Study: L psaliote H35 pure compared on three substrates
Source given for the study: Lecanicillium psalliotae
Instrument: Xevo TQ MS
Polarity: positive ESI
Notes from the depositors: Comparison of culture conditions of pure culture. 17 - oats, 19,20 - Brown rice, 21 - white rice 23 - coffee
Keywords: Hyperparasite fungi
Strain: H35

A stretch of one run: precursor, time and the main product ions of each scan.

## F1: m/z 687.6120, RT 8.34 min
strong (>30%): 102.1271 343.0154 358.0668 431.0958 499.3625
medium (5-30%): 73.0470 222.0859 282.0519 341.0102 342.0139 342.0324 343.1065 344.0168 430.0976 434.0819 547.4734 591.3958 647.4585

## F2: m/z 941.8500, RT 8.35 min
strong (>30%): 93.0700 158.1041 283.1150 333.1551 335.1729 335.2624 337.2891 351.2105 401.2230 547.4030 597.5078 599.5073 614.4954 629.4737 646.4774 671.4363 810.5961 853.5905

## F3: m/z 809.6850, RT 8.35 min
strong (>30%): 112.1199 264.2668 264.2820 313.2775 385.3495 409.2205 494.4028 513.3633 529.4047 577.5118 630.5857 637.4703
medium (5-30%): 125.0583 167.0608 319.2227 384.3703 514.3815 532.3834

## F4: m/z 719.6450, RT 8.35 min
strong (>30%): 319.2867 440.1514 577.5079 578.5124 640.4428 679.4269
medium (5-30%): 136.1187 199.1346 409.3499 425.3196 438.1579 440.3461 514.2268 517.3212 549.3900 621.5060 625.3690 671.4997

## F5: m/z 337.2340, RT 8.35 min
strong (>30%): 81.0678 133.0909 137.1036 170.9936 221.1961 244.2105 245.2319 281.2162
medium (5-30%): 67.0520 81.0742 123.1167 161.1413 179.1467 191.1785 215.8963 263.2434 299.3122 337.2325

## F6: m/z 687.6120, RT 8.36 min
strong (>30%): 102.1270 342.0186 343.0180 344.0166 355.0742
medium (5-30%): 74.0455 74.0935 102.1358 207.0307 221.0856 309.2797 341.0220 357.0824 359.0694 430.0949 431.0795 591.4001 669.5300

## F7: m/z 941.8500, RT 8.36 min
strong (>30%): 95.0884 123.1195 153.0959 167.0090 277.2110 336.1743 337.2783 412.2221 437.3484 503.3582 547.3835 547.4042 599.5169 615.4805 629.4806 647.4899 757.6100 772.5815

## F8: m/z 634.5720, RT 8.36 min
strong (>30%): 337.2702 339.3002 340.2897 353.2678 599.5001 600.5175
medium (5-30%): 124.9303 177.1165 227.1451 233.2210 283.2576 335.2579 337.2893 338.2679 339.2742 543.4788 600.4947 617.5126

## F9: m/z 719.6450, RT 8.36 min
strong (>30%): 235.1410 245.1552 277.2119 333.1619 375.0938 379.2364 393.3521 407.3260 433.2294 440.3629 497.5064 511.2714 521.2822 525.4537 562.4220 596.4822 621.4343 673.4527

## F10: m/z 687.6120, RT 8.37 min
strong (>30%): 102.1290 207.0343 341.0287 342.0088 343.0057 345.0117 356.0552 431.0892 432.0821
medium (5-30%): 73.0427 209.0324 223.0769 265.0674 283.0502 344.0152 357.0740 429.0837 430.0888

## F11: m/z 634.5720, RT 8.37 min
strong (>30%): 337.2731 599.5024
medium (5-30%): 107.0853 123.1185 217.1020 263.2365 279.2309 339.2707 339.2852 339.3011 354.2723 425.3546 587.3715 597.4535 601.5246 617.5087
weak (<5%): 189.1653 340.2848

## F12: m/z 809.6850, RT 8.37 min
strong (>30%): 236.1040 237.1641 264.2668 265.2671 282.2523 351.2211 379.2967 446.3452 493.3597 494.3896 502.3306 529.3867 544.4777 551.5067 593.5049 623.5043 645.2246 753.5463

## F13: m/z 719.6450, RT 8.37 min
strong (>30%): 161.0987 184.0729 281.1406 303.2278 437.3389 477.1328 565.4272 587.7389 587.9506 611.4666 637.4310
medium (5-30%): 389.1094 465.3105 491.3598 536.3471 621.4729 621.4944 701.5642

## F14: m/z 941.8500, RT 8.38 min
strong (>30%): 239.1135 335.1576 335.1738 337.1686 337.2733 338.2783 599.4883 615.5151 651.4437 700.4751
medium (5-30%): 119.0853 221.1508 315.2922 336.1631 340.2870 611.3902 613.5080 684.4480

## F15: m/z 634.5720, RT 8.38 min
strong (>30%): 337.2718
medium (5-30%): 147.1194 148.0966 186.9738 263.2321 269.2263 283.2652 338.2645 338.2838 339.2884 339.3000 353.2951 387.3644 465.4759 599.4942 599.5185 600.4825 617.4985

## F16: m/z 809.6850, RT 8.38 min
strong (>30%): 81.0643 102.1278 123.1100 264.2737 314.2302 337.2671 474.3629 505.2525 509.3756 513.3552 515.3595 530.3542 632.6472 633.6435
medium (5-30%): 253.2643 592.6300 630.6078 631.6153

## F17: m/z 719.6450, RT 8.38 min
strong (>30%): 131.0838 173.1236 199.2534 233.1732 319.2368 333.1957 337.2805 421.3524 503.3247 541.1006 576.5237 577.5159 589.5052 600.5093
medium (5-30%): 290.1374 677.4877

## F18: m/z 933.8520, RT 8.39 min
strong (>30%): 637.4772 638.4813
medium (5-30%): 319.2242 653.4781 654.4880

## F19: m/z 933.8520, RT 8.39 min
strong (>30%): 637.4791 638.4786 653.4766
medium (5-30%): 655.4719

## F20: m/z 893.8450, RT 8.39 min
strong (>30%): 229.1681 307.1418 593.3818 596.4901 599.5041 600.4995 612.4827 613.4701 613.4979 614.4868 874.9942 875.7481 891.6564
medium (5-30%): 425.3414 443.3677 721.5925 731.5486 876.6699

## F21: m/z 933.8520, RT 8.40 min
strong (>30%): 637.4786 653.4717
medium (5-30%): 638.4700 638.5035 654.4944 933.8391

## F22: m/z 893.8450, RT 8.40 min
strong (>30%): 91.0554 121.1000 247.1702 262.2085 277.2152 599.4587 599.4930 599.5312 613.4653 613.4949 614.4876 615.4757 648.6198 685.5004 779.6141 820.6238 875.6917
medium (5-30%): 231.1619

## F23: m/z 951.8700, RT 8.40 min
strong (>30%): 77.0336 108.0373 247.1043 302.2581 335.1663 337.1705 337.2706 351.2182 353.2374 467.3845 639.4950 653.4969 655.4889 656.4897 657.5007 671.4713 671.5052 783.8494

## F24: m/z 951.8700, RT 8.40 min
strong (>30%): 335.1656 351.2246 653.4718 654.4863 655.4832 655.5114 671.4825
medium (5-30%): 336.1487 337.2691 354.2110 550.3088 656.4982 657.5103 669.4578 673.4886 674.4348 892.0457 949.7214

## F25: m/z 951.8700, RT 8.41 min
strong (>30%): 277.0778 337.2317 351.2033 655.4981 657.5042 670.4621 670.4954 671.4911 949.7174
medium (5-30%): 99.0833 263.2265 333.1586 336.1620 353.2307 543.3123 654.4668 655.4767 676.1893

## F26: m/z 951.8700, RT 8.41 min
strong (>30%): 335.1384 335.1671 337.1671 337.2351 337.2781 339.2458 361.1521 523.4139 653.4670 654.4507 655.4670 656.4990 669.4687 671.4747 671.5031 672.5227 891.2515 949.7373

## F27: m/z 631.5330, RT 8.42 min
strong (>30%): 337.2757
medium (5-30%): 187.1420 264.2712 277.2222 309.2187 320.2313 335.2505 375.2463 376.2517 475.3139 525.4724 530.3702 530.3882 586.4288 586.4639 588.3389 599.5051 617.5194

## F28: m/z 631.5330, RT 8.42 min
strong (>30%): 337.2790 599.5076
medium (5-30%): 83.0429 245.2274 247.1998 337.2606 339.2830 370.3481 376.2639 413.3793 474.3142 530.3724 531.3908 586.4404 587.4355 588.4130 600.5310 617.5078

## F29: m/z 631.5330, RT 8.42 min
strong (>30%): 337.2708 530.3708 586.4319
medium (5-30%): 243.2173 277.2263 315.2317 319.2232 335.2469 338.2783 375.2300 377.2507 474.3202 525.4708 531.3765 547.4130 587.4395 599.4956 617.5074

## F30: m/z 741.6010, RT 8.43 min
strong (>30%): 599.5037 600.5077
medium (5-30%): 601.5121
weak (<5%): 93.0753 135.1178 263.2361 306.2797 337.2741 602.5066

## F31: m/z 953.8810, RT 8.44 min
strong (>30%): 151.1536 253.0764 315.1262 335.1608 337.2445 337.2707 339.1560 587.4578 654.4740 656.5023 658.5020 659.5377 671.4925 672.4898 673.4895 860.5216 937.4922 951.7015

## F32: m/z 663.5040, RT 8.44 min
strong (>30%): 551.3264 552.3333 607.3891
medium (5-30%): 495.2706 608.3698 608.3935 608.4158 610.4033 646.7178
weak (<5%): 185.0119 282.2983 335.1732 337.2784 496.2691 553.2967 553.3412 609.3834 609.4150

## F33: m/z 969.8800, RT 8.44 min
strong (>30%): 261.2203 353.2260 635.5648 639.5034 669.5012 673.5256 674.4808 828.6135 967.7118
medium (5-30%): 286.1711 497.2669 546.7584 559.3291 639.0846 640.5010 674.5179 839.6346 969.8818

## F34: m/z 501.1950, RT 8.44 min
strong (>30%): 501.1944
weak (<5%): 203.1793 332.0937 377.1552 430.3755 491.5094

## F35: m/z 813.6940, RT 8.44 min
strong (>30%): 184.0645 187.0956 237.1529 253.2787 322.2417 337.2705 351.6850 411.3099 533.3487 603.5273 603.5479 627.4897 662.4623 674.4867 701.5364 705.6439 782.5601 811.7027

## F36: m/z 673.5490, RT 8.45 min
strong (>30%): 73.0273 165.0294 178.1199 183.0319 320.2191 321.2487 328.9479 335.1708 335.2575 337.2724 338.2691 381.1854 418.2589 545.3871 579.3452 613.3333 614.4769 651.4432

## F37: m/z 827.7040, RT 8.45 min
strong (>30%): 97.1085 138.8655 163.1462 174.0795 199.1466 235.2713 239.2371 242.2796 242.2914 244.9672 463.3131 509.3434 521.3489 548.3871 613.4688 655.5219 667.6528 738.5017

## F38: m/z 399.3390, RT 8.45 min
strong (>30%): 109.0613 231.1716 241.1756 247.1982 283.2681 307.1181 342.3192
medium (5-30%): 110.1123 145.1719 152.1436 164.1478 185.1009 211.0527 256.2174 303.2986 319.3129 355.1683 381.3409

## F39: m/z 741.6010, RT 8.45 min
strong (>30%): 599.5038 600.5087
medium (5-30%): 601.5100
weak (<5%): 245.2281 263.2301 306.2762 319.2684 337.2789 507.4525 602.4971 602.5266

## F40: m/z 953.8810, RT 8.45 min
strong (>30%): 283.2581 335.1654 337.2270 337.2730 409.2017 671.4838 673.4952 951.7151
medium (5-30%): 93.0725 182.9948 273.1804 295.1013 335.1793 523.4494 600.5029 638.4490 672.4760 877.1659

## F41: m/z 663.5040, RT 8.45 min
strong (>30%): 551.3234 607.3842 607.4085 608.3992
medium (5-30%): 495.2523 551.3574 552.3314 577.5339 609.3896 609.4144 610.4015 661.4854
weak (<5%): 121.1003 261.2293 333.1489 337.2649 470.2506 553.3356

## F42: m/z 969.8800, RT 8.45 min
strong (>30%): 265.0629 353.2240 367.2080 595.3215 599.4579 619.4971 620.5194 639.4919 640.5096 655.4995 656.5054 674.5240 839.5724
medium (5-30%): 433.2592 529.3273 640.4865 672.4955 748.5056

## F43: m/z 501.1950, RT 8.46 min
strong (>30%): 501.1997
medium (5-30%): 423.1407
weak (<5%): 169.1034 275.2031 281.0461 327.1999 443.2573 461.3249

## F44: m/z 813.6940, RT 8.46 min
strong (>30%): 184.0769 245.2272 250.1931 337.2708 341.2927 349.1429 499.4357 532.3737 632.6185 671.5149 811.9335
medium (5-30%): 187.1472 409.3954 544.8137 639.4997 641.5034 672.5438 755.4201

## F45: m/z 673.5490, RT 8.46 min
strong (>30%): 302.0715 319.2226 370.1934 673.5549
medium (5-30%): 139.0071 177.1076 185.0380 301.2126 319.2581 335.1701 337.1667 339.1722 368.0303 530.3719 578.5317 602.6550 631.4058 633.4340

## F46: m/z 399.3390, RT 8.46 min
strong (>30%): 97.0656 109.0635 283.2648 382.3511
medium (5-30%): 96.0925 109.0698 157.1033 157.1429 214.1706 227.1800 229.2006 261.2156 319.2735 356.2125

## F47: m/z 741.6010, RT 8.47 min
strong (>30%): 599.5038 600.5060
medium (5-30%): 601.5137
weak (<5%): 263.2397 306.2834 337.2722 599.6578 602.5153

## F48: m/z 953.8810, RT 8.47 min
strong (>30%): 193.1986 302.6859 337.1738 337.2692 338.2902 510.8359 637.4665 639.4952 656.5117 657.5095 671.4078 671.4810 672.4678 673.4919 673.5134 908.0986 951.6938 951.7344

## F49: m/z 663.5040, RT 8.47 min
strong (>30%): 551.3285 607.3931 608.3950
medium (5-30%): 335.1624 463.3316 495.2407 495.2670 552.3356 608.4158 609.3997
weak (<5%): 67.0553 205.9677 337.2686 340.1913 495.4204 496.2425 552.3669 653.4536

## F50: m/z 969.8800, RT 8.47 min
strong (>30%): 353.2318 354.2334 402.2640 611.9178 655.5010 673.5151 812.5452 815.6488 967.7318
medium (5-30%): 95.0865 196.0677 252.1500 322.2402 640.4654 688.4738 688.5222 727.5223 736.6834

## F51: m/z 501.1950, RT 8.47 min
strong (>30%): 501.1979
weak (<5%): 137.0883 252.1314 363.1690 410.3344 491.4939

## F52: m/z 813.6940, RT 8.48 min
strong (>30%): 217.1576 341.3017 471.1669 603.5356 642.5531
medium (5-30%): 240.7481 265.2621 284.1700 531.3710 532.4221 562.3840 582.1965 605.5342 635.4924 688.5206 771.6119 773.5535 811.5515

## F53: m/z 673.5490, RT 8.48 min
strong (>30%): 184.9920 310.2744 319.2242 319.2743 337.1793 418.3775 547.4026 613.4973 657.5298
medium (5-30%): 334.2476 390.2696 417.2805 505.1620 605.3525 628.1447 628.6237 631.3689 635.4490

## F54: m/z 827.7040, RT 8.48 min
strong (>30%): 93.0713 243.2786 329.7196 491.3688 528.4189 545.3408 599.4793 599.5002 641.4913 650.9354 657.4620
medium (5-30%): 264.2667 497.3951 529.1456 565.5150 573.4777 617.4955 699.4720

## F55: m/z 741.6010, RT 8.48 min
strong (>30%): 599.5045 600.5085
medium (5-30%): 601.5118
weak (<5%): 235.1598 263.2358 306.2867 337.2758 599.1218 602.5156

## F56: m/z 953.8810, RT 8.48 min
strong (>30%): 319.2541 335.1711 337.2779 657.5054 672.4659 672.5022 674.5057 951.7158
medium (5-30%): 175.1514 244.2137 338.2708 409.1856 467.1992 491.2298 618.4645 671.4867 687.3955 899.3002

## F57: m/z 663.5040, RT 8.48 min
strong (>30%): 607.3892 608.3935
medium (5-30%): 495.2717 551.3348 552.3303 608.4359 609.3863
weak (<5%): 121.0978 240.0314 265.2478 265.3190 282.2882 313.2750 338.2747 457.2729 495.2463 496.4337 647.6356

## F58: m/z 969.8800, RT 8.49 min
strong (>30%): 184.0663 353.2311 481.3913 639.4953 924.7328 967.7237
medium (5-30%): 317.2538 337.2364 354.2360 414.2681 497.2867 521.2399 654.4741 671.4940 673.5026 689.4507 825.5403 855.6191

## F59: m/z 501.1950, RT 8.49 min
strong (>30%): 501.1982
medium (5-30%): 409.2124
weak (<5%): 263.2646 337.2577 352.2672

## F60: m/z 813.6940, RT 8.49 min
strong (>30%): 324.2381 341.3138 548.5557 624.5128 625.5195 797.5887 811.6271
medium (5-30%): 129.0683 263.1331 313.2768 315.1916 321.2448 337.3017 414.2736 515.3726 603.5156 641.5266 697.5015
